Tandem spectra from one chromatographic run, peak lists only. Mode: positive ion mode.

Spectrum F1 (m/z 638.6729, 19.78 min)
m/z 371.2666:5.49 / 621.4542:100.00 / 622.5425:36.33 / 623.5218:13.12

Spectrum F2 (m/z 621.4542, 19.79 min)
m/z 177.1272:29.44 / 221.2393:17.77 / 239.2591:4.77 / 265.2533:18.79 / 283.1966:9.96 / 295.2941:8.04 / 309.2829:11.71 / 327.3196:9.15 / 339.2859:43.53 / 340.4135:7.32 / 353.3190:9.01 / 371.2687:100.00 / 372.3145:13.60 / 383.3087:25.78 / 384.4685:4.37 / 515.4723:4.44 / 533.4727:24.94 / 534.5203:8.89 / 577.5457:24.46 / 578.5908:8.23 / 603.3509:4.47

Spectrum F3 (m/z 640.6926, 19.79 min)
m/z 371.2648:6.54 / 621.4884:100.00 / 622.5286:37.87 / 623.5339:50.78 / 624.6061:17.41

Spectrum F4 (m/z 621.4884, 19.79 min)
m/z 133.0966:27.76 / 177.1828:31.96 / 221.1593:25.05 / 265.2027:22.17 / 283.2556:10.87 / 295.3004:5.93 / 309.2653:12.61 / 327.2566:8.95 / 339.2965:43.87 / 340.3231:7.20 / 353.3705:9.90 / 371.2499:100.00 / 372.3237:17.14 / 383.3024:34.23 / 384.4184:6.15 / 489.4963:4.85 / 515.4033:4.07 / 533.4470:27.08 / 534.5287:8.04 / 577.5215:27.03 / 578.6777:6.51

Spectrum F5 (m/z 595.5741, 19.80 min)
m/z 133.1198:37.26 / 161.1882:6.88 / 177.1785:41.70 / 221.0980:23.93 / 265.1692:23.82 / 269.2078:7.73 / 283.2404:9.45 / 309.3781:17.93 / 313.2294:60.21 / 314.2866:10.52 / 327.2393:8.44 / 353.2206:11.49 / 357.2895:56.25 / 358.3319:10.44 / 371.3131:100.00 / 372.3344:13.12 / 401.0878:5.31 / 419.5161:4.46 / 463.4555:6.79 / 489.3998:4.07 / 507.4359:34.84 / 508.4684:10.21 / 551.5422:31.76 / 552.5508:7.13 / 577.4782:6.07

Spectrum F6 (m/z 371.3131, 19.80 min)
m/z 89.0887:34.59 / 133.1767:100.00 / 178.2018:7.68 / 195.1616:4.38 / 221.1843:25.68 / 265.3008:23.74 / 283.2783:37.74 / 309.2037:9.58 / 327.3163:27.93 / 328.2959:6.56 / 353.3121:21.77

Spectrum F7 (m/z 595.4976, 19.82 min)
m/z 133.1408:38.48 / 177.2278:32.71 / 221.1956:23.25 / 265.2396:22.03 / 283.3428:8.70 / 309.2432:14.31 / 313.3539:60.69 / 327.3900:7.01 / 353.2166:9.75 / 357.3166:54.69 / 358.3600:9.22 / 371.2994:100.00 / 372.2892:14.36 / 401.0887:4.03 / 463.4873:6.82 / 507.4830:35.69 / 508.5032:10.86 / 551.5011:24.06 / 552.4427:9.20 / 577.4051:5.48

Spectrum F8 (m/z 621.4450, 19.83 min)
m/z 133.0635:26.15 / 177.1895:23.18 / 221.1966:18.77 / 265.1956:20.81 / 283.2719:6.95 / 309.3295:12.98 / 327.2010:9.16 / 339.2831:29.25 / 340.3598:5.82 / 353.2239:9.54 / 371.3517:100.00 / 372.3464:15.86 / 383.1742:26.61 / 384.3044:4.23 / 427.3867:4.34 / 489.4986:4.58 / 515.5284:5.90 / 533.4752:27.91 / 534.4813:5.76 / 577.4707:18.24 / 578.5480:4.32

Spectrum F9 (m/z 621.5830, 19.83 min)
m/z 133.1609:32.98 / 221.2368:19.46 / 239.2154:5.31 / 265.1485:17.74 / 283.2883:7.72 / 295.3365:9.10 / 309.3178:11.51 / 327.3203:9.12 / 339.3307:42.55 / 340.2827:7.81 / 353.3269:7.89 / 371.2725:100.00 / 372.3756:13.05 / 383.2281:30.91 / 384.2905:4.63 / 489.4470:4.24 / 515.4499:8.47 / 533.5718:33.18 / 534.5998:8.54 / 577.5268:19.51 / 578.5280:6.28 / 603.3794:5.69

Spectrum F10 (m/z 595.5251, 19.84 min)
m/z 133.1135:35.25 / 161.0913:5.76 / 177.0621:41.63 / 221.1779:22.38 / 265.1756:27.05 / 269.1403:10.72 / 283.3435:9.53 / 309.2430:18.40 / 313.3289:61.04 / 327.3172:8.19 / 353.2634:11.22 / 357.2193:56.54 / 358.3174:11.16 / 371.1920:100.00 / 372.2990:14.50 / 401.2476:4.83 / 463.4663:7.01 / 489.2012:5.45 / 507.4747:36.77 / 508.5821:9.66 / 551.4993:27.05 / 552.5396:8.82 / 577.4490:9.48 / 579.5333:4.29

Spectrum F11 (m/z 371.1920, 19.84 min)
m/z 133.1671:100.00 / 175.1925:5.50 / 177.2208:81.01 / 221.1471:29.39 / 265.2595:27.95 / 283.2084:37.94 / 284.1912:6.90 / 309.2327:8.37 / 327.3033:26.73 / 328.2618:5.16 / 353.3588:17.07

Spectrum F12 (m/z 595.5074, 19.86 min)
m/z 177.2162:37.82 / 221.1806:22.47 / 225.2062:4.03 / 265.2085:25.83 / 269.2771:9.01 / 283.2784:8.18 / 309.2448:13.50 / 313.2977:53.37 / 314.3628:9.35 / 327.3481:7.94 / 353.2628:9.79 / 357.2852:51.81 / 358.3502:9.59 / 371.3259:100.00 / 372.3391:15.17 / 463.5128:5.40 / 507.4708:28.17 / 508.4765:9.14 / 551.5311:27.32 / 552.4881:8.22

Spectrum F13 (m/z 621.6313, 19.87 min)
m/z 133.1540:18.85 / 177.1097:28.56 / 221.2671:14.81 / 265.1774:16.75 / 283.2976:8.71 / 309.2827:11.83 / 327.3461:9.19 / 337.2706:4.71 / 339.3468:37.70 / 340.4137:5.39 / 353.4019:10.52 / 371.2689:100.00 / 372.3189:16.85 / 381.3638:4.34 / 383.3127:25.24 / 384.4375:4.06 / 489.4839:4.31 / 515.4837:4.90 / 533.5064:24.17 / 534.5352:8.12 / 577.4202:16.50 / 578.4973:5.56

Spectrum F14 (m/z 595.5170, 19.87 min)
m/z 133.0776:34.01 / 161.1925:6.14 / 177.1238:37.48 / 221.1173:18.79 / 265.2190:25.76 / 283.3267:10.46 / 309.3809:16.47 / 313.2694:53.52 / 314.3244:10.39 / 327.2956:7.37 / 353.2302:9.10 / 357.2702:53.71 / 358.3972:12.81 / 368.4394:8.97 / 371.3816:100.00 / 372.3852:16.27 / 419.4126:5.64 / 463.4958:8.08 / 507.4684:33.08 / 508.4497:10.48 / 551.5032:25.61 / 552.5850:9.78 / 577.3033:5.42

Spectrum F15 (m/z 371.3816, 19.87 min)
m/z 133.1611:100.00 / 175.1066:9.70 / 177.1656:99.66 / 195.2189:5.76 / 221.1652:35.82 / 239.1326:7.65 / 265.1956:44.87 / 266.2191:4.04 / 283.2500:50.39 / 284.3333:6.54 / 309.2360:5.50 / 327.3345:41.82 / 328.2481:4.38 / 353.3572:19.84

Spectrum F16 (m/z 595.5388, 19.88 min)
m/z 133.1643:32.96 / 161.1893:6.81 / 177.1824:34.79 / 221.1747:20.62 / 265.2824:24.82 / 269.2964:7.06 / 283.3549:6.37 / 309.2785:12.71 / 313.3367:58.74 / 327.3652:5.84 / 353.2577:11.28 / 357.2791:53.37 / 358.2412:12.62 / 371.3379:100.00 / 372.3468:10.39 / 401.0016:4.65 / 463.4890:6.12 / 507.4914:36.82 / 508.5417:10.03 / 551.5696:31.79 / 552.5652:9.08

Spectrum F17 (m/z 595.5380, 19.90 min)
m/z 177.1830:35.91 / 178.1751:4.06 / 221.1477:22.17 / 265.2554:21.00 / 283.3428:7.31 / 309.2457:13.43 / 313.3478:54.00 / 327.2955:6.11 / 353.3574:9.48 / 357.2302:46.07 / 358.3202:8.74 / 371.2616:100.00 / 372.2940:13.26 / 401.1440:4.27 / 419.4392:4.10 / 463.4489:6.41 / 507.4977:34.86 / 508.5987:12.27 / 551.4608:28.32 / 552.5341:8.64 / 577.2646:4.50

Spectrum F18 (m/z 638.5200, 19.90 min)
m/z 311.3225:5.94 / 371.4074:6.15 / 619.4644:16.65 / 621.4747:100.00 / 622.5810:35.01 / 623.6425:4.11

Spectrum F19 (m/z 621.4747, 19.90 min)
m/z 133.1775:22.01 / 177.1286:24.87 / 221.0781:14.77 / 265.2356:17.27 / 283.2878:7.06 / 309.3040:12.23 / 327.3571:4.70 / 339.2721:30.27 / 353.3516:8.16 / 371.3141:100.00 / 372.3230:13.04 / 383.3135:18.73 / 384.3870:5.45 / 489.5412:4.08 / 515.2772:4.44 / 533.4095:19.85 / 534.4099:4.79 / 577.5209:16.58 / 578.6578:4.84

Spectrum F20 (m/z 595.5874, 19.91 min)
m/z 133.1324:28.98 / 161.1741:5.40 / 177.1343:34.57 / 221.2472:21.13 / 265.2131:23.46 / 269.3282:7.79 / 309.2407:18.92 / 313.3558:53.27 / 327.2943:8.83 / 353.2709:11.37 / 357.2119:53.71 / 358.2630:8.67 / 371.3081:100.00 / 372.2642:11.99 / 401.0800:6.69 / 419.5094:5.11 / 463.5568:6.08 / 489.0998:4.72 / 507.4788:33.06 / 508.5338:9.64 / 551.4691:28.44 / 552.5038:8.83 / 575.3548:4.28 / 577.5353:5.82 / 579.5508:6.62

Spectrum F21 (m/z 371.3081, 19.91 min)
m/z 133.1693:100.00 / 177.2068:84.91 / 221.1334:18.15 / 265.2029:20.98 / 283.2029:37.40 / 327.3629:29.88 / 328.2566:4.81 / 353.1947:20.02

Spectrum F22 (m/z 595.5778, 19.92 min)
m/z 133.0904:31.57 / 161.1698:5.67 / 177.1263:37.38 / 265.1456:27.44 / 269.3132:4.97 / 309.3429:12.84 / 313.3048:54.30 / 327.2806:6.48 / 353.3275:12.82 / 357.2260:49.49 / 358.2641:12.89 / 371.2912:100.00 / 372.4364:14.77 / 401.2032:5.10 / 463.4785:5.87 / 507.5197:33.30 / 508.5218:10.49 / 551.4687:28.56 / 552.5836:6.70

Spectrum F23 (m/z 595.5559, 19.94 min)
m/z 133.0937:30.62 / 161.1992:6.07 / 177.2302:32.76 / 221.2569:20.78 / 265.1125:24.60 / 269.3081:5.62 / 283.2846:6.70 / 309.2834:13.98 / 313.2952:54.25 / 314.3823:9.42 / 327.2769:6.64 / 353.3184:9.36 / 357.2750:53.96 / 358.2966:11.71 / 371.3414:100.00 / 372.3694:14.54 / 401.1982:4.79 / 463.5230:6.74 / 507.4814:30.13 / 508.4484:9.36 / 551.4813:26.03 / 552.4449:11.22

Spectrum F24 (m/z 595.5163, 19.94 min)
m/z 133.1666:37.08 / 161.1858:5.59 / 221.1328:20.64 / 265.2490:23.32 / 269.2364:6.14 / 283.2667:6.23 / 309.2946:15.00 / 313.2542:54.05 / 314.3237:9.50 / 327.3262:8.06 / 353.2313:10.47 / 357.3416:49.34 / 358.3752:8.69 / 371.3221:100.00 / 372.4014:11.63 / 401.2528:4.15 / 419.4200:4.88 / 463.5339:4.10 / 507.4893:29.54 / 508.5754:11.22 / 551.5310:28.74 / 552.5522:4.94 / 577.3271:5.59

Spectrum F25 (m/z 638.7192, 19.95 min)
m/z 371.3776:8.81 / 619.4865:21.98 / 620.5024:10.06 / 621.5437:100.00 / 622.5812:38.84 / 623.6639:34.89

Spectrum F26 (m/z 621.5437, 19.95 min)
m/z 133.1517:26.12 / 177.1764:29.13 / 221.2660:14.58 / 265.1328:16.37 / 283.3466:11.33 / 309.2778:11.70 / 327.1986:7.90 / 337.4025:5.58 / 339.2678:33.06 / 340.4081:6.13 / 353.3038:6.83 / 371.3433:100.00 / 372.4400:16.17 / 381.3132:4.14 / 383.2111:21.24 / 384.2280:5.08 / 489.5105:4.38 / 533.4738:18.79 / 534.4276:5.74 / 577.4458:20.19 / 578.6451:5.25

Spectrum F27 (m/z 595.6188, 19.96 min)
m/z 133.1658:38.23 / 161.1713:7.14 / 221.1145:20.86 / 265.1557:22.86 / 283.2526:11.20 / 309.3562:24.65 / 313.2858:51.17 / 314.3687:9.47 / 327.2491:9.95 / 353.2339:13.16 / 357.3098:52.78 / 358.3226:12.12 / 368.3640:25.88 / 371.3221:100.00 / 372.3893:13.05 / 463.4571:4.85 / 489.2939:4.80 / 507.4061:33.45 / 508.4864:9.19 / 551.4574:31.03 / 552.4803:8.25 / 561.5682:4.59 / 575.5694:4.15 / 576.7200:7.83 / 577.4739:6.71 / 578.4562:5.32 / 579.5964:11.52

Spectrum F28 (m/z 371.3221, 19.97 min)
m/z 133.1709:91.75 / 134.1159:13.65 / 177.2301:100.00 / 178.1629:8.65 / 221.2122:40.72 / 223.1928:4.22 / 265.1929:30.54 / 283.3430:61.96 / 284.3539:6.05 / 309.3110:5.26 / 327.3860:30.47 / 353.1858:25.20 / 354.4137:7.75

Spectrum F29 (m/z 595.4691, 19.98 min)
m/z 133.1117:34.62 / 161.1655:6.02 / 177.1470:38.13 / 221.1531:21.70 / 265.2139:20.48 / 269.2316:7.78 / 283.0836:7.57 / 309.2658:15.12 / 313.3045:61.38 / 314.3865:11.43 / 327.3269:8.34 / 353.1573:10.88 / 357.3855:51.12 / 358.4299:9.22 / 371.3237:100.00 / 372.3983:12.60 / 401.0233:4.20 / 419.4955:4.00 / 463.4877:4.86 / 507.4640:39.40 / 508.4674:6.57 / 551.5250:25.27 / 552.6381:10.06 / 575.5527:4.09

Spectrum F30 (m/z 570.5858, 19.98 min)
m/z 371.4018:10.75 / 553.4951:100.00 / 554.4963:29.39

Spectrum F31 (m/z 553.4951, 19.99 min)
m/z 133.1608:24.54 / 161.1466:4.40 / 177.1991:20.23 / 183.0774:5.47 / 221.1338:16.09 / 265.1911:17.47 / 271.1399:11.49 / 283.3404:9.99 / 309.3036:8.65 / 315.2195:18.21 / 327.2650:8.24 / 353.3468:5.76 / 371.2967:100.00 / 372.4064:15.47 / 465.4337:16.35 / 509.4416:11.53

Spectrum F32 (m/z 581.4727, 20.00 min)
m/z 133.1449:35.38 / 161.2034:5.02 / 177.1960:37.84 / 221.2328:24.18 / 265.2379:20.26 / 283.3193:7.98 / 299.2790:48.78 / 300.3253:8.71 / 309.2726:13.46 / 327.1841:9.52 / 343.2676:54.49 / 344.3619:6.71 / 353.2673:11.65 / 371.3161:100.00 / 372.4484:11.93 / 387.3714:4.84 / 405.4748:5.07 / 493.4688:35.50 / 494.5619:7.88 / 537.4350:32.71 / 538.4306:5.80 / 563.4294:5.78

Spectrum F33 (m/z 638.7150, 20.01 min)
m/z 311.3680:6.59 / 371.4477:6.70 / 619.4508:23.60 / 620.8331:18.43 / 621.6520:100.00 / 622.6097:32.74 / 623.5261:25.59

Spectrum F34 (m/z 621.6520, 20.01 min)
m/z 133.0762:23.51 / 221.2507:15.69 / 265.2589:17.88 / 309.2407:14.43 / 327.2840:8.92 / 337.3790:7.31 / 339.2658:25.29 / 340.3514:4.77 / 353.3194:9.62 / 371.3575:100.00 / 372.4030:16.91 / 383.2138:22.88 / 515.5212:4.96 / 531.5524:4.06 / 533.5324:18.66 / 534.6600:6.24 / 577.5947:15.48 / 578.5742:4.71

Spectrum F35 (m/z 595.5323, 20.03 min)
m/z 133.1640:34.03 / 161.1839:6.12 / 177.1580:37.08 / 221.1920:18.30 / 265.1111:26.05 / 283.2699:10.18 / 309.3416:17.99 / 313.2696:57.13 / 314.3419:9.20 / 327.2878:5.41 / 353.2749:12.73 / 357.2523:58.01 / 358.3507:10.03 / 371.3450:100.00 / 372.3476:13.17 / 400.9262:4.48 / 445.1489:4.07 / 463.4995:8.27 / 507.4287:35.40 / 508.5779:7.05 / 551.5659:27.27 / 552.6288:7.11 / 575.4941:5.05 / 577.3593:4.72

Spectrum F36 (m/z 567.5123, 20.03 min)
m/z 177.0783:37.16 / 221.1469:20.75 / 255.3021:17.63 / 265.2021:21.24 / 283.2225:9.48 / 285.2210:54.98 / 286.3148:8.90 / 309.2285:12.30 / 327.3470:10.39 / 329.1629:46.68 / 330.2411:7.72 / 353.3445:10.98 / 371.2481:100.00 / 372.3265:14.88 / 373.1844:5.64 / 391.3582:4.19 / 435.3770:4.58 / 479.4660:34.28 / 523.4417:25.44 / 524.5373:8.82 / 547.4498:5.32

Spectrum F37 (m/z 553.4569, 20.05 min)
m/z 177.1937:23.52 / 183.1119:4.77 / 221.1794:17.77 / 265.3214:13.50 / 271.2627:15.72 / 283.2509:9.92 / 309.3193:10.00 / 315.2632:19.42 / 316.2181:4.20 / 327.3722:7.53 / 353.3984:8.11 / 371.2943:100.00 / 372.2588:17.03 / 465.4967:14.39 / 509.4553:15.15

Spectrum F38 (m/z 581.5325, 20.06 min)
m/z 133.1582:39.21 / 161.1969:7.48 / 221.2167:27.03 / 265.1363:26.17 / 267.2769:4.23 / 299.2866:58.01 / 309.2343:19.24 / 327.3408:12.60 / 343.1938:45.90 / 344.3439:8.38 / 353.2013:11.64 / 371.4039:100.00 / 372.3419:15.67 / 387.1858:4.65 / 405.4270:5.34 / 493.5120:35.74 / 494.4539:9.88 / 537.3240:30.18 / 538.5244:11.72 / 561.6822:4.67 / 562.6325:6.60 / 563.4540:4.02

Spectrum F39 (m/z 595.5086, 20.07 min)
m/z 161.2115:5.04 / 177.1690:38.94 / 221.1839:20.57 / 265.2227:25.27 / 283.1889:11.43 / 313.2397:49.46 / 314.3363:9.59 / 327.2631:7.24 / 353.3591:9.86 / 357.3310:43.51 / 358.4248:10.38 / 371.3255:100.00 / 372.3285:13.33 / 463.4945:5.54 / 507.4295:30.86 / 508.5646:12.63 / 551.5441:24.79 / 552.5191:6.45 / 575.5008:8.58

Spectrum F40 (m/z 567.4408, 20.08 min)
m/z 161.1939:9.01 / 177.2051:35.50 / 221.2515:19.52 / 255.2758:7.53 / 265.1956:19.56 / 283.3243:9.48 / 285.2709:47.02 / 309.2160:17.08 / 327.3985:8.50 / 329.1838:46.00 / 330.2865:10.47 / 353.2903:14.86 / 371.2162:100.00 / 372.2415:12.40 / 373.0934:4.22 / 435.4085:4.32 / 461.2160:4.14 / 479.4476:34.20 / 480.5719:4.86 / 523.4345:33.64 / 524.4728:7.12 / 549.1594:4.23

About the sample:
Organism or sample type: Natrarchaeobius haloalkaliphilus
Instrument: LTQ XL
Run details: setting: hypersaline lake isolate; material: archaeal biomass lipid extract
Dataset: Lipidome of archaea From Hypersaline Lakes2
